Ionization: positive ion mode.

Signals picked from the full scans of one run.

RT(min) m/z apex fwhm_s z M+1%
19.18 340.807 8.1e0 9 - -
19.20 125.964 1.6e1 15 - -
19.20 135.946 1.5e1 11 - -
19.20 339.809 9.1e0 6 - -
19.20 285.828 7.1e0 7 - -
19.21 223.063 1.4e1 12 - -
19.21 113.969 1.1e1 8 - -
19.21 298.854 1.1e1 10 - -
19.23 125.968 1.5e1 5 - -
19.25 378.844 5.2e0 7 - -
19.25 337.823 4.4e0 9 - -
19.26 108.958 8.1e0 11 - -
19.28 118.946 7.1e0 5 - -
19.32 265.866 1.5e1 10 - -
19.32 236.939 5.1e0 8 - -
19.32 100.506 4.1e0 6 - -
19.32 106.989 4.1e0 5 - -
19.35 117.961 1.5e1 20 - -
19.37 113.964 1.5e1 12 - -
19.37 185.984 1.1e1 14 - -
19.37 163.939 9.9e0 7 - -
19.38 135.949 1.7e1 4 - -
19.40 453.742 9.1e0 6 - -
19.40 178.989 9.1e0 6 - -
19.42 110.974 1.2e1 5 - -
19.43 130.966 1.3e1 12 - -
